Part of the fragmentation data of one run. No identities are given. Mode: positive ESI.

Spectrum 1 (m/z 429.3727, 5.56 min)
69.0703 24, 81.0704 56, 93.0704 31, 95.0859 100, 107.0858 51, 109.1014 70, 119.0857 38, 121.1013 56, 123.1169 43, 133.1013 44, 135.1168 90, 147.1168 47, 149.1323 49, 161.1325 50, 163.1481 40, 175.1484 25, 189.1636 32, 203.1794 25

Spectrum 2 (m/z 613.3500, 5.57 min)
93.0703 3, 95.0860 3, 105.0702 3, 107.0859 2, 451.2257 3, 484.2931 3, 499.2694 13, 500.2761 3, 513.2507 14, 514.2557 10, 517.2819 100, 518.2856 22, 529.2812 30, 530.2830 5, 531.2919 4, 547.2919 34, 548.2964 9

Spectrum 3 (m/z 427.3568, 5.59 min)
81.0704 66, 95.0859 100, 107.0858 56, 109.1014 63, 119.0856 37, 121.1013 62, 123.1170 38, 133.1011 47, 135.1168 56, 137.1325 36, 147.1167 44, 149.1325 38, 159.1166 37, 161.1324 48, 163.1481 37, 175.1480 36, 187.1479 65, 201.1637 58

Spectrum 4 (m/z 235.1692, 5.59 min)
57.0706 32, 69.0703 1, 81.0703 2, 93.0702 1, 95.0859 2, 107.0856 1, 119.0857 1, 121.1015 1, 123.0440 1, 133.1015 1, 135.1167 1, 147.1169 1, 159.1168 1, 179.1066 42, 180.1101 4, 189.1635 1, 219.1382 2, 235.1691 100

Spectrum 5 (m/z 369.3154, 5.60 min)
81.0703 41, 93.0703 28, 95.0859 44, 105.0701 23, 107.0858 45, 109.1014 35, 119.0857 33, 121.1014 42, 133.1012 34, 135.1168 62, 147.1168 100, 149.1325 31, 159.1168 22, 161.1324 52, 163.1480 35, 189.1637 30, 215.1792 24, 229.1947 25

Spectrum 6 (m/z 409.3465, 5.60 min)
81.0704 56, 95.0859 100, 107.0858 64, 109.1014 64, 119.0857 47, 121.1014 61, 133.1012 55, 135.1169 57, 147.1168 53, 149.1325 39, 159.1168 39, 161.1325 51, 163.1481 38, 173.1324 46, 175.1481 46, 187.1481 76, 189.1638 44, 201.1637 80

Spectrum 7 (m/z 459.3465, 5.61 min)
81.0704 52, 95.0495 34, 95.0859 100, 107.0857 51, 109.1014 96, 119.0856 39, 121.1013 74, 123.1170 52, 133.1013 42, 135.1169 68, 147.1167 43, 149.1326 37, 161.1327 39, 163.1481 35, 175.1479 35, 189.1639 36, 191.1795 61, 203.1795 40

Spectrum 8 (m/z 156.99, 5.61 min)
74.9381 30, 78.9976 8, 92.9485 9, 97.0080 13, 106.9923 44, 110.0716 3, 115.9643 100, 116.9609 2, 125.0027 46, 133.9747 16, 142.0779 3

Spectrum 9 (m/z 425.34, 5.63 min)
69.0705 19, 81.0704 44, 95.0860 50, 107.0859 21, 109.1015 100, 119.0858 16, 121.1014 35, 123.1171 78, 133.1013 17, 135.1169 31, 137.1326 17, 147.1169 17, 175.1482 19, 187.1481 16, 189.1639 16, 199.1483 17, 213.1637 16, 215.1794 17

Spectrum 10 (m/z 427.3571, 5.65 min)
81.0704 74, 95.0859 100, 107.0859 69, 109.1015 100, 119.0858 47, 121.1013 79, 123.1170 59, 133.1013 42, 135.1168 70, 147.1168 51, 149.1325 53, 159.1169 39, 161.1324 57, 163.1481 38, 175.1481 46, 187.1481 74, 189.1638 56, 201.1636 61

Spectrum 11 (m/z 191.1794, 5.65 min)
63.9593 12, 69.0705 21, 81.0704 11, 83.0861 13, 93.0704 20, 95.0859 65, 97.1016 10, 105.0702 7, 105.9632 9, 107.0858 42, 109.1015 32, 121.1013 65, 123.1171 7, 133.1012 13, 135.1169 60, 145.1009 7, 149.1324 17, 191.1794 100

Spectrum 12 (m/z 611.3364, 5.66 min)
294.0762 13, 311.2943 7, 399.2198 8, 451.2214 9, 455.2816 7, 465.2647 8, 496.2075 8, 499.2724 14, 511.2346 32, 512.2407 25, 517.2827 96, 518.2859 19, 527.2670 71, 528.2707 19, 529.2469 7, 545.2776 100, 546.2794 24, 547.2953 10

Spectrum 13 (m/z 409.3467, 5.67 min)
81.0705 67, 95.0860 100, 107.0859 56, 109.1016 66, 119.0859 38, 121.1014 68, 123.1171 50, 133.1014 48, 135.1170 51, 137.1326 35, 145.1014 30, 147.1170 35, 149.1326 42, 161.1326 39, 173.1326 34, 175.1483 35, 187.1482 37, 201.1637 34

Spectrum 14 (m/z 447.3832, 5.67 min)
69.0706 30, 81.0704 35, 83.0861 34, 95.0860 44, 97.1017 24, 107.0860 38, 109.1015 25, 121.1015 40, 125.0963 17, 135.1170 31, 149.1327 17, 153.1275 100, 163.1482 74, 175.1484 31, 177.1639 24, 195.1745 42, 213.1851 17, 411.3624 40

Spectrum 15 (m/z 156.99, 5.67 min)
74.9381 29, 78.9975 6, 92.9485 10, 97.0080 11, 106.9922 37, 110.0716 2, 115.9643 100, 116.9608 3, 125.0026 38, 133.9747 15, 142.0777 2

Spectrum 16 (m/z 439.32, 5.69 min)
81.0704 50, 95.0860 100, 107.0859 50, 109.1015 57, 119.0857 22, 121.1014 49, 123.1170 36, 133.1012 29, 135.1169 29, 137.1325 49, 147.1168 30, 149.1324 29, 161.1325 20, 163.1481 20, 175.1482 20, 177.1637 21, 189.1638 32, 203.1794 24

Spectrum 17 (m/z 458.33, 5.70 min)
81.0704 44, 95.0859 100, 107.0857 60, 109.1014 89, 119.0856 42, 121.1013 67, 123.1169 46, 133.1013 35, 135.1168 67, 137.1323 43, 147.1170 40, 161.1326 36, 175.1483 38, 177.1638 50, 187.1481 47, 189.1640 49, 191.1794 38, 203.1793 38

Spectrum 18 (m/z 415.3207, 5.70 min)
69.0705 37, 81.0704 55, 93.0704 37, 95.0858 97, 107.0859 67, 109.1015 80, 119.0858 58, 121.1014 66, 123.1170 39, 133.1015 55, 135.1169 90, 147.1169 82, 149.1325 45, 161.1326 100, 163.1478 38, 173.1326 31, 175.1480 40, 189.1637 52

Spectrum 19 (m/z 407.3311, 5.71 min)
69.0705 38, 81.0704 59, 93.0703 33, 95.0860 100, 107.0859 56, 109.1015 60, 119.0858 44, 121.1014 57, 123.1170 43, 133.1013 45, 135.1169 47, 143.0856 34, 145.1012 36, 147.1169 39, 159.1169 34, 185.1325 41, 187.1481 34, 199.1481 43

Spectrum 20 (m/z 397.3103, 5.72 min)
81.0704 22, 95.0860 41, 107.0859 26, 109.1016 27, 119.0857 19, 121.1014 38, 123.1170 17, 133.1013 29, 135.1170 32, 137.1326 15, 147.1169 83, 149.1328 19, 161.1326 100, 163.1482 15, 187.1483 14, 189.1638 16, 191.1795 27, 203.1796 21

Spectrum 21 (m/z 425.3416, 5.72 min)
81.0704 63, 95.0860 100, 107.0859 61, 109.1016 78, 119.0858 50, 121.1014 77, 133.1013 56, 135.1169 78, 145.1012 48, 147.1168 50, 149.1326 44, 159.1169 40, 161.1326 68, 163.1481 51, 185.1326 43, 187.1481 47, 189.1637 48, 199.1480 44

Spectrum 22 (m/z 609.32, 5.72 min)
294.0758 13, 381.1715 12, 399.2201 9, 451.2313 12, 479.2520 9, 481.2609 31, 499.2717 100, 500.2759 23, 509.2180 21, 510.2256 13, 517.2827 63, 518.2856 12, 525.2512 52, 526.2538 12, 527.2692 51, 528.2732 10, 543.2617 68, 544.2678 16

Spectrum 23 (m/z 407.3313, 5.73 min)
69.0706 39, 81.0705 70, 93.0704 39, 95.0861 100, 107.0860 56, 109.1016 68, 119.0858 44, 121.1015 58, 123.1171 45, 133.1014 48, 135.1170 56, 143.0858 40, 147.1169 38, 149.1327 37, 161.1326 37, 171.1171 41, 185.1328 46, 199.1484 42

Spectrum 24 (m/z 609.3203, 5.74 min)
481.2605 38, 483.2604 19, 499.2721 100, 500.2750 65, 501.2682 63, 509.2193 24, 510.2258 24, 517.2820 70, 518.2861 40, 519.2781 39, 525.2512 44, 526.2547 37, 527.2609 63, 528.2739 34, 529.2653 35, 543.2614 62, 544.2650 41, 545.2601 46

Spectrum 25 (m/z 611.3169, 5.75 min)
398.1997 14, 453.2410 14, 483.2605 30, 500.2751 44, 501.2678 100, 502.2682 27, 511.2177 25, 512.2216 17, 518.2863 28, 519.2795 68, 520.2789 16, 526.2537 29, 527.2476 54, 528.2696 30, 529.2664 49, 544.2640 29, 545.2590 69, 546.2625 22

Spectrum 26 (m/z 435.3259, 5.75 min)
64.0779 56, 69.0705 52, 81.0703 69, 95.0859 100, 107.0859 48, 109.1016 71, 119.0856 35, 121.1014 57, 123.1169 50, 135.1167 41, 137.1327 42, 185.1326 57, 187.1487 35, 199.1478 40, 201.1640 36, 237.1631 37, 389.3200 85, 435.3267 65

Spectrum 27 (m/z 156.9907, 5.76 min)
74.9381 29, 78.9976 5, 92.9485 9, 97.0080 8, 106.9923 30, 115.9643 100, 116.9609 2, 125.0026 30, 133.9747 16

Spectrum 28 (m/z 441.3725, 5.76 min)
81.0704 62, 93.0703 23, 95.0859 100, 107.0859 48, 109.1015 64, 119.0858 31, 121.1014 54, 123.1171 45, 133.1010 26, 135.1169 40, 137.1326 54, 147.1168 34, 149.1326 35, 159.1168 24, 161.1324 32, 163.1482 32, 173.1326 26, 187.1482 26

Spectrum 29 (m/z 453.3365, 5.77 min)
57.0707 10, 67.0549 9, 69.0704 12, 81.0704 59, 83.0860 8, 95.0860 91, 97.1017 7, 109.1015 41, 123.1170 47, 135.1169 7, 137.1325 100, 138.1361 7, 149.1325 8, 179.1792 7, 183.1165 7, 209.1324 8, 211.1484 7, 227.1429 9

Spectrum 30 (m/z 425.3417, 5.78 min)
81.0704 66, 93.0703 36, 95.0859 95, 107.0859 58, 109.1014 100, 119.0857 41, 121.1013 78, 123.1171 44, 133.1012 47, 135.1169 59, 147.1169 42, 149.1327 36, 161.1324 41, 163.1481 37, 175.1483 44, 187.1481 39, 189.1638 46, 201.1640 37

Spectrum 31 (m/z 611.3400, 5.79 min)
294.0746 7, 397.2038 5, 399.2199 8, 443.2430 4, 451.2245 18, 455.2834 9, 483.2701 4, 499.2701 10, 501.2803 9, 511.2345 43, 512.2419 31, 517.2823 55, 518.2866 15, 527.2663 66, 528.2683 17, 529.2454 14, 545.2769 100, 546.2803 24

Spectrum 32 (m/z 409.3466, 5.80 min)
81.0704 54, 95.0860 100, 107.0859 58, 109.1015 67, 119.0857 35, 121.1014 61, 123.1170 37, 133.1013 43, 135.1169 44, 147.1169 40, 149.1325 52, 161.1324 40, 163.1482 36, 175.1482 37, 177.1638 47, 187.1481 38, 189.1638 35, 203.1795 62

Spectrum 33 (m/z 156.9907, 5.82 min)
74.9381 30, 78.9976 5, 92.9485 9, 97.0080 8, 106.9922 29, 115.9643 100, 116.9608 2, 125.0026 29, 133.9747 16

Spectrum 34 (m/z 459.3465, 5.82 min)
69.0705 30, 81.0704 44, 83.0859 31, 95.0859 89, 107.0857 42, 109.1015 100, 119.0858 24, 121.1014 54, 123.1169 60, 133.1012 31, 135.1168 44, 137.1327 27, 147.1166 33, 149.1323 27, 159.1169 19, 161.1326 40, 163.1478 25, 187.1482 23

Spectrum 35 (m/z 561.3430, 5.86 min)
81.0704 3, 95.0860 4, 107.0858 3, 109.1007 4, 133.1010 3, 149.0573 4, 159.1161 3, 161.0576 3, 177.0886 4, 189.0884 4, 193.0832 8, 229.1199 36, 257.1510 4, 261.1460 4, 297.1821 100, 298.1857 12, 313.1778 9, 397.2348 8

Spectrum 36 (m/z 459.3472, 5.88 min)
69.0704 38, 81.0704 55, 95.0858 100, 97.0652 52, 107.0857 62, 109.1014 78, 119.0860 47, 121.1012 74, 123.1168 45, 133.1011 54, 135.1167 57, 147.1168 37, 149.1325 50, 161.1323 46, 163.1481 53, 167.1065 36, 191.1430 36, 209.1531 43

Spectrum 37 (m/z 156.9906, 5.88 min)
74.9381 28, 78.9975 5, 92.9485 9, 97.0080 7, 106.9922 26, 115.9642 100, 116.9608 2, 125.0026 27, 133.9746 16

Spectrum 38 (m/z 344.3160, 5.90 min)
57.0705 3, 70.0658 17, 71.0862 2, 81.0703 3, 88.0762 100, 89.0794 3, 95.0860 3, 106.0866 26, 109.1013 2, 283.2630 36, 284.2661 6

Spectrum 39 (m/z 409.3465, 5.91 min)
69.0705 35, 81.0704 68, 95.0859 100, 107.0859 77, 109.1014 72, 119.0856 37, 121.1013 65, 123.1169 41, 133.1012 47, 135.1168 57, 137.1326 40, 145.1012 32, 147.1169 43, 149.1325 42, 161.1324 43, 163.1482 32, 175.1481 35, 187.1480 44

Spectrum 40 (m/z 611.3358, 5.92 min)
311.2944 4, 383.1883 4, 385.2033 4, 397.2028 5, 399.2184 9, 443.2473 5, 451.2225 15, 455.2818 12, 499.2701 11, 500.2715 4, 511.2327 9, 512.2433 9, 517.2823 100, 518.2861 22, 527.2661 22, 528.2687 6, 545.2773 36, 546.2818 9

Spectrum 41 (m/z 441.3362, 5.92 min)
81.0704 58, 93.0704 35, 95.0859 100, 107.0858 70, 109.1014 99, 119.0857 46, 121.1012 70, 123.1169 47, 133.1012 53, 135.1168 69, 147.1167 56, 149.1324 44, 161.1324 52, 163.1481 47, 175.1479 40, 187.1479 35, 189.1637 46, 441.3350 48

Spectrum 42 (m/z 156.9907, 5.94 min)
74.9381 29, 78.9976 4, 92.9485 9, 97.0080 7, 106.9922 24, 115.9643 100, 116.9608 2, 125.0026 23, 133.9747 16

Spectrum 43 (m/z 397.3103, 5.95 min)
69.0705 14, 81.0704 26, 95.0859 48, 105.0701 16, 107.0858 26, 109.1015 39, 119.0858 24, 121.1013 42, 123.1170 24, 133.1012 29, 135.1169 34, 137.1324 17, 147.1168 100, 149.1324 27, 161.1324 70, 173.1324 18, 191.1794 22, 203.1795 30

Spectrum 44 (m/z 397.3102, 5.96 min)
81.0704 25, 95.0859 44, 105.0702 16, 107.0858 24, 109.1015 34, 119.0857 22, 121.1013 39, 123.1169 22, 133.1012 29, 135.1169 30, 137.1325 14, 147.1168 100, 148.1202 21, 149.1325 23, 161.1324 68, 162.1358 16, 191.1795 19, 203.1794 26

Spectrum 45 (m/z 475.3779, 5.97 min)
81.0704 32, 95.0859 88, 107.0858 71, 109.1015 100, 119.0858 37, 121.1013 60, 123.1170 45, 133.1012 40, 135.1168 35, 147.1169 31, 149.1325 32, 161.1325 40, 163.1481 32, 175.1481 55, 177.1637 38, 203.1794 38, 217.1946 35, 221.1535 42

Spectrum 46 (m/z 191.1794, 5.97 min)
55.0549 7, 69.0704 28, 81.0703 13, 83.0860 16, 93.0703 20, 95.0859 68, 97.1016 11, 105.9632 11, 107.0858 45, 109.1014 40, 121.1013 74, 123.1168 8, 133.1011 11, 135.1168 71, 136.1203 6, 145.1010 6, 149.1325 17, 191.1793 100

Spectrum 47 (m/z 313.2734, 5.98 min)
57.0342 30, 57.0706 100, 67.0549 19, 69.0704 24, 71.0861 83, 81.0704 33, 83.0860 23, 85.1017 47, 91.0547 82, 95.0859 44, 97.1013 13, 107.0858 11, 109.1014 24, 119.0857 17, 121.1018 11, 149.0233 22, 218.8680 14, 267.2104 19

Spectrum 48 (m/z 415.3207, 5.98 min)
81.0704 48, 93.0705 33, 95.0859 80, 107.0859 63, 109.1015 67, 119.0857 49, 121.1014 70, 123.1172 29, 133.1011 50, 135.1170 56, 147.1168 98, 149.1326 46, 161.1324 100, 163.1476 41, 179.1422 31, 189.1638 34, 191.1798 35, 203.1793 46

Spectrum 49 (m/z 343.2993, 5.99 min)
69.0705 22, 81.0704 66, 93.0703 28, 95.0859 100, 107.0858 49, 109.1015 69, 119.0857 31, 121.1013 53, 123.1169 47, 133.1013 27, 135.1169 44, 137.1325 47, 147.1168 32, 149.1324 37, 161.1324 31, 163.1479 25, 175.1481 23, 325.2886 29

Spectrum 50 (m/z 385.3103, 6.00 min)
81.0704 20, 95.0859 32, 107.0859 19, 109.1015 25, 121.1014 25, 123.1170 23, 133.1013 17, 135.1169 44, 145.1012 20, 147.1168 15, 149.1325 15, 163.1117 100, 177.1274 24, 191.1794 38, 231.1740 20, 367.2994 68, 368.3023 16, 385.3101 41

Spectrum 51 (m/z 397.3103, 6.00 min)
81.0703 20, 95.0859 37, 105.0701 13, 107.0858 19, 109.1014 28, 119.0857 22, 121.1013 32, 123.1169 19, 133.1013 28, 135.1168 26, 137.1322 18, 147.1168 85, 149.1324 16, 161.1324 100, 173.1322 14, 189.1637 12, 191.1794 20, 203.1793 23

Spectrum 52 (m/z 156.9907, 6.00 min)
74.9381 30, 78.9976 4, 92.9485 9, 97.0080 7, 106.9922 24, 115.9643 100, 116.9607 2, 125.0026 24, 133.9747 16

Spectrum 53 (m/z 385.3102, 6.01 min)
81.0704 24, 95.0859 36, 107.0858 21, 109.1014 29, 119.0856 15, 121.1013 32, 123.1169 24, 133.1012 20, 135.1169 40, 145.1011 22, 163.1117 100, 164.1150 24, 177.1273 21, 191.1792 36, 231.1743 17, 367.2994 44, 368.3028 35, 385.3100 24

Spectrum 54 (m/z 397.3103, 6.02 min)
81.0703 30, 93.0703 20, 95.0859 53, 105.0701 20, 107.0858 32, 109.1014 42, 119.0856 26, 121.1014 48, 123.1169 24, 133.1012 39, 135.1168 38, 137.1326 20, 147.1167 88, 149.1325 27, 161.1324 100, 162.1358 22, 191.1793 23, 203.1795 24

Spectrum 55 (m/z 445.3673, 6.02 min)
69.0704 23, 81.0704 38, 83.0860 32, 93.0703 20, 95.0859 57, 107.0858 38, 109.1015 38, 119.0858 17, 121.1013 47, 123.1170 20, 125.0961 20, 135.1168 32, 149.1324 22, 153.1273 100, 161.1326 22, 163.1479 29, 177.1637 21, 195.1745 27

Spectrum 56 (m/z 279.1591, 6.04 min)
55.0548 2, 57.0706 26, 61.0112 2, 67.0549 5, 69.0704 5, 71.0861 3, 81.0704 9, 83.0859 3, 93.0702 4, 95.0859 8, 107.0856 3, 109.1014 5, 121.1016 4, 123.1165 2, 135.1167 3, 149.0232 100, 150.0265 8, 219.0565 3

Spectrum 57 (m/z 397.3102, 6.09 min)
81.0703 55, 93.0703 31, 95.0859 100, 105.0702 31, 107.0858 66, 109.1014 77, 119.0856 47, 121.1013 70, 123.1168 38, 133.1013 47, 135.1168 62, 147.1168 89, 149.1324 34, 159.1168 32, 161.1324 82, 189.1639 33, 191.1794 51, 203.1790 33

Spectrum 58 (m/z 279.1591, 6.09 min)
57.0706 18, 67.0548 13, 69.0705 13, 71.0861 6, 81.0704 24, 83.0860 11, 93.0702 9, 95.0859 23, 97.1015 8, 107.0855 8, 109.1013 14, 121.1012 8, 123.1169 6, 133.1007 5, 135.1167 7, 147.1171 5, 149.0232 100, 150.0267 7

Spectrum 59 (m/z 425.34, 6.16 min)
81.0704 50, 95.0859 100, 107.0858 57, 109.1015 81, 119.0855 35, 121.1013 70, 123.1170 39, 133.1012 38, 135.1168 64, 147.1167 40, 149.1324 43, 161.1325 33, 163.1481 34, 175.1482 31, 189.1638 36, 203.1794 31, 217.1587 35, 425.3401 62

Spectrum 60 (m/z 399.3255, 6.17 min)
57.0705 28, 71.0861 28, 81.0704 44, 93.0702 33, 95.0859 100, 107.0858 65, 109.1014 69, 119.0857 42, 121.1013 68, 123.1170 40, 133.1012 43, 135.1168 66, 147.1168 49, 149.1324 56, 161.1324 33, 189.1632 35, 191.1792 53, 203.1789 31

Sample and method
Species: Euphorbiaceae
Mass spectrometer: Q-Exactive Plus
Preparation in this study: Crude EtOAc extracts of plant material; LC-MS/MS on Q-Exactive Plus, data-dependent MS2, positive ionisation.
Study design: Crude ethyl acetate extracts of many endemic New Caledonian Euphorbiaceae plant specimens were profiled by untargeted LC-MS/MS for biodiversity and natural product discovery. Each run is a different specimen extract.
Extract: ethyl acetate
Setting: New Caledonia
Material: plant crude extract
Method: Q-Exactive Plus, ddMS2, positive mode
Dataset: New Caledonian Euphorbiaceae part2
Accession: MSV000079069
